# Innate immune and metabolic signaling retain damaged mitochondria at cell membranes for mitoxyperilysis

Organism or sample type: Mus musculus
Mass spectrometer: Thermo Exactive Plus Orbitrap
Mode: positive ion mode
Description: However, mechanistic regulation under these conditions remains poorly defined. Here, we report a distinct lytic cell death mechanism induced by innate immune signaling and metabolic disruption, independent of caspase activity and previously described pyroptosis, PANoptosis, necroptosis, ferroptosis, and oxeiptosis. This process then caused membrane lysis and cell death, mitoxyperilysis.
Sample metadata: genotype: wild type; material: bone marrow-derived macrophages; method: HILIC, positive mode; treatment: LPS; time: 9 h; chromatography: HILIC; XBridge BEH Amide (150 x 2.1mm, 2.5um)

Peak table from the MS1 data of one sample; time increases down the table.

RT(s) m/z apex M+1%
561 544.960 3.4e5 -
561 531.078 3.3e5 -
561 218.121 3.2e5 -
561 193.131 2.6e5 -
561 627.533 2.4e5 43
564 254.938 1.9e6 -
564 183.099 6.6e5 -
564 256.935 6.5e5 -
564 115.050 4.9e5 -
564 312.896 4.4e5 -
564 152.990 4.1e5 -
564 428.928 3.6e5 -
564 295.110 3.5e5 -
564 425.214 3.4e5 -
564 365.192 3.1e5 -
564 121.040 3.0e5 -
564 212.953 2.7e5 -
564 441.296 2.6e5 -
564 113.071 2.6e5 -
564 384.771 2.5e5 -
564 201.089 2.5e5 -
564 314.893 2.3e5 -
566 290.141 5.7e5 -
566 139.050 2.5e5 -
569 274.105 2.2e5 -
571 188.147 2.9e5 -
573 130.086 2.6e6 7
573 603.534 1.0e6 42
573 885.543 8.7e5 57
573 74.113 3.0e5 -
573 311.105 3.0e5 -
573 579.268 2.8e5 -
573 385.273 2.3e5 -
573 601.518 2.2e5 -
576 258.278 1.6e6 15
578 577.518 1.2e6 39
578 859.527 8.4e5 57
578 204.105 5.2e5 -
578 575.502 5.2e5 45
578 857.511 4.0e5 72
578 881.510 3.5e5 55
578 224.029 3.0e5 -
578 605.550 2.8e5 52
578 341.304 2.7e5 -
578 880.588 2.6e5 47
578 854.571 2.1e5 46
580 533.284 2.6e6 26
580 143.118 1.9e6 -
580 555.266 1.1e6 24
580 305.152 9.3e5 -
580 240.206 8.0e5 17
580 199.180 6.4e5 -
580 511.302 6.0e5 -
580 327.134 5.0e5 -
580 556.360 4.3e5 -
580 493.292 3.3e5 -
580 837.544 3.2e5 -
580 174.058 2.8e5 -
580 303.077 2.8e5 -
580 831.497 2.6e5 74
580 337.125 2.2e5 -
583 138.091 1.7e6 -
583 166.086 5.8e5 -
583 325.058 5.2e5 -
583 549.487 4.1e5 32
583 194.154 3.8e5 -
583 810.523 3.6e5 55
583 120.081 3.2e5 -
585 187.144 3.1e6 -
585 217.985 8.6e5 -
585 161.018 8.0e5 -
585 339.136 6.2e5 -
585 247.110 5.9e5 -
585 361.118 3.3e5 -
585 384.194 3.2e5 -
585 834.522 2.8e5 -
587 776.556 7.9e5 41
587 774.540 7.3e5 -
587 81.045 7.0e5 -
587 243.182 4.3e5 41
587 174.022 3.9e5 -
587 313.273 3.4e5 -
587 834.598 3.4e5 -
587 798.538 3.3e5 -
587 832.582 2.9e5 -
587 806.489 2.3e5 -
590 750.540 1.2e6 46
590 748.524 9.4e5 43
590 752.556 7.5e5 46
590 810.598 5.6e5 65
590 772.522 5.0e5 -
590 806.566 4.4e5 -
590 746.507 4.1e5 -
590 311.257 3.6e5 -
590 812.615 3.2e5 -
590 103.955 2.9e5 -
590 121.966 2.2e5 -
592 104.992 2.7e6 -
592 724.525 1.3e6 42
592 808.581 1.2e6 43
592 784.582 1.1e6 58
592 792.550 5.1e5 51
592 182.190 4.3e5 -
592 293.190 2.7e5 -
592 186.995 2.6e5 -
592 814.630 2.4e5 -
594 144.982 2.3e6 -
594 782.564 1.7e6 53
594 146.980 9.3e5 -
594 768.550 9.0e5 51
594 780.549 6.8e5 -
594 728.557 5.0e5 47
594 790.533 3.7e5 -
594 280.185 3.6e5 54
594 726.542 3.6e5 -
594 772.582 3.5e5 -
594 125.071 3.3e5 -
594 772.618 3.2e5 45
594 744.588 3.0e5 -
594 844.650 2.7e5 -
594 768.585 2.4e5 -
597 746.604 1.3e6 48
597 702.541 1.3e6 50
597 754.533 9.8e5 45
597 184.073 6.7e5 -
597 718.572 6.4e5 45
597 766.534 6.3e5 45
597 730.536 5.7e5 41
597 818.636 5.7e5 -
597 272.131 4.3e5 -
597 740.519 3.9e5 37
597 774.598 3.4e5 -
597 730.572 3.4e5 47
597 840.522 3.0e5 -
597 790.603 2.9e5 -
597 770.567 2.8e5 -
597 788.515 2.3e5 -
599 744.552 2.0e6 52
599 746.568 1.2e6 47
599 271.262 8.3e5 -
599 756.549 5.0e5 58
599 742.536 4.0e5 -
599 245.149 3.3e5 -
599 720.588 3.1e5 47
599 674.509 3.0e5 -
599 144.065 2.7e5 -
599 176.143 2.7e5 -
599 383.162 2.7e5 -
601 134.060 9.0e5 -
601 704.520 7.5e5 -
601 720.552 5.0e5 -
601 728.518 4.8e5 -
601 716.520 4.3e5 -
601 464.282 2.1e5 -
604 718.536 1.1e6 41
604 692.520 2.9e5 -
606 155.154 1.7e6 10
606 678.504 6.7e5 -
606 291.115 3.5e5 -
606 690.504 3.5e5 -
609 230.247 1.7e6 16
609 705.588 1.4e6 43
609 134.060 1.1e6 9
609 353.115 3.9e5 -
609 217.154 3.7e5 -
609 528.179 2.3e5 -
611 323.108 1.5e6 13
611 150.058 1.0e6 -
611 368.166 5.5e5 -
611 345.090 4.9e5 -
611 381.161 4.4e5 -
611 530.287 3.6e5 -
611 396.197 3.3e5 -
611 508.303 2.7e5 -
613 309.126 1.4e6 17
613 785.650 4.9e5 -
613 485.358 2.6e5 -
616 338.621 2.4e5 -
618 731.604 1.5e6 47
618 538.350 5.0e5 -
618 729.588 2.7e5 -
618 172.085 2.7e5 -
618 753.584 2.2e5 -
620 226.191 2.3e6 15
620 332.330 1.3e6 29
620 717.588 7.7e5 48
620 428.372 6.6e5 23
620 841.470 4.3e5 50
620 351.979 2.4e5 -
623 701.557 2.5e6 45
623 426.357 2.3e6 28
623 783.512 1.7e6 42
623 125.000 6.9e5 -
623 761.624 4.5e5 -
623 726.056 4.3e5 -
623 723.539 3.4e5 45
623 178.122 2.5e5 -
623 463.328 2.4e5 -
623 755.035 2.2e5 68
623 479.324 2.2e5 -
625 689.556 2.7e6 44
625 304.299 9.4e5 24
625 270.315 9.0e5 -
625 711.538 3.1e5 -
625 376.189 2.6e5 -
625 281.985 2.2e5 -
625 281.785 2.2e5 -
627 697.523 5.9e5 38
630 309.111 1.6e6 20
630 119.085 1.6e6 -
630 437.192 9.4e5 32
630 240.045 9.3e5 -
630 281.137 8.2e5 -
630 316.211 7.6e5 -
630 135.080 5.9e5 -
630 242.042 3.7e5 -
630 297.132 3.6e5 -
630 355.062 3.5e5 -
630 91.622 3.0e5 -
630 124.076 2.3e5 -
630 281.185 2.2e5 -
632 256.820 1.2e6 -
632 254.823 9.2e5 -
632 258.817 6.1e5 -
632 314.778 5.0e5 -
632 113.034 4.8e5 -
632 278.686 3.7e5 -
632 331.204 3.6e5 -
632 372.737 3.4e5 -
632 141.102 3.2e5 -
632 663.451 2.5e5 -
632 436.354 2.5e5 -
634 398.325 7.4e5 -
637 336.313 1.8e6 23
637 508.375 4.2e5 -
637 240.268 4.1e5 -
637 136.021 3.7e5 -
637 386.325 2.8e5 -
637 342.335 2.3e5 -
637 122.081 2.3e5 -
639 198.862 8.7e5 -
639 242.184 5.3e5 -
639 494.360 4.1e5 -
639 835.663 3.3e5 62
639 354.349 2.5e5 -
639 148.112 2.4e5 -
639 506.359 2.3e5 -
639 231.174 2.2e5 -
641 836.539 1.5e6 -
641 811.666 7.7e5 50
641 123.055 5.5e5 -
641 110.071 4.5e5 -
641 326.377 3.6e5 -
641 256.299 3.4e5 -
641 510.292 3.0e5 -
644 785.650 1.7e6 54
644 137.046 1.7e6 -
644 706.592 1.3e6 -
644 838.554 6.8e5 54
644 799.665 6.0e5 47
644 834.523 4.9e5 -
644 419.773 4.7e5 -
644 858.521 4.2e5 -
644 194.081 3.9e5 -
644 347.960 3.1e5 -
644 192.138 2.7e5 -
644 548.370 2.2e5 -
644 179.064 2.1e5 -
646 544.339 2.5e6 31
646 480.344 2.0e6 26
646 812.539 1.3e6 -
646 251.077 1.3e6 -
646 488.310 1.1e6 -
646 759.634 7.8e5 -
646 212.175 7.7e5 -
646 280.185 7.6e5 50
646 360.361 7.5e5 -
646 814.557 5.8e5 55
646 729.588 4.7e5 -
646 298.346 3.5e5 -
646 508.277 2.9e5 -
646 309.285 2.4e5 -
646 808.508 2.3e5 -
646 717.058 2.2e5 108
648 71.085 1.1e6 -
648 214.170 6.8e5 -
648 651.533 3.4e5 -
648 566.453 2.8e5 -
651 332.330 3.0e6 22
651 625.517 2.7e6 56
651 215.250 1.7e6 15
651 887.561 1.6e6 52
651 717.587 1.2e6 60
651 486.294 1.2e6 28
651 477.490 1.0e6 22
651 337.333 9.2e5 22
651 552.402 7.2e5 -
651 322.297 6.4e5 -
651 269.138 5.5e5 -
651 653.548 3.7e5 -
651 259.205 2.6e5 -
651 212.237 2.4e5 -
653 701.556 2.5e6 47
653 124.087 2.4e6 -
653 125.000 1.4e6 -
653 550.386 9.2e5 31
653 452.313 6.9e5 -
653 810.523 6.7e5 53
653 526.292 5.1e5 -
653 761.624 5.0e5 -
653 505.521 3.7e5 -
653 542.323 3.5e5 -
653 229.266 3.5e5 -
653 786.525 3.2e5 -
653 528.308 2.8e5 -
653 418.142 2.5e5 -
653 613.517 2.3e5 -
655 788.540 2.4e6 38
655 400.341 2.0e6 -
655 460.279 2.0e6 23
655 629.549 2.0e6 42
655 304.299 1.9e6 17
655 520.339 1.8e6 28
655 599.502 1.6e6 48
655 568.338 1.1e6 35
655 502.292 1.0e6 -
655 538.386 7.3e5 -
655 760.508 6.4e5 46
655 876.555 5.3e5 -
655 570.354 5.2e5 -
655 482.261 4.0e5 -
655 85.101 3.8e5 -
655 881.510 3.5e5 -
655 776.540 2.9e5 68
658 546.353 2.4e6 23
658 787.665 2.4e6 48
658 601.518 1.1e6 44
658 813.542 7.2e5 -
658 582.423 6.4e5 -
658 536.370 4.3e5 -
658 538.422 3.7e5 -
658 760.637 3.7e5 -
658 883.527 3.2e5 -
658 214.337 2.9e5 -
658 861.544 2.8e5 -
660 885.543 1.7e6 54
660 880.587 1.4e6 64
660 863.560 1.3e6 51
660 784.506 1.1e6 45
660 734.494 9.5e5 45
660 294.266 4.0e5 -
660 294.136 4.0e5 -
660 580.407 3.8e5 -
660 878.571 3.7e5 -
660 436.281 3.5e5 -
660 756.475 3.4e5 -
660 631.565 3.1e5 56
660 395.398 2.8e5 -
660 201.234 2.4e5 -
662 605.549 2.4e6 52
662 278.185 2.3e6 25
662 510.391 1.9e6 27
662 575.502 1.5e6 56
662 815.697 9.1e5 65
662 309.302 7.7e5 21
662 555.362 7.4e5 44
662 736.510 4.8e5 45
662 857.511 4.7e5 -
662 835.529 3.8e5 -
662 310.279 3.6e5 -
662 563.538 2.3e5 -
662 164.139 2.2e5 -
664 308.282 1.3e6 -
664 508.339 1.1e6 29
664 837.544 9.2e5 -
664 859.527 8.2e5 68
664 282.119 7.3e5 -
664 854.571 6.9e5 45
664 191.143 5.1e5 -
664 449.458 3.3e5 -
664 708.478 3.0e5 42
664 591.533 3.0e5 -
667 554.391 1.2e6 -
667 372.310 1.1e6 -
667 549.487 8.6e5 38
667 155.154 6.0e5 -
667 410.265 2.9e5 -
669 504.305 1.8e6 26
669 551.503 3.8e5 -
669 245.149 3.7e5 -
669 311.105 3.5e5 -
669 244.263 2.1e5 -
671 504.342 3.9e5 -
671 516.305 3.8e5 -
671 494.359 2.9e5 -
671 503.293 2.3e5 -
674 480.344 1.1e6 -
674 144.065 6.4e5 -
674 161.092 3.9e5 -
676 466.328 2.6e6 -
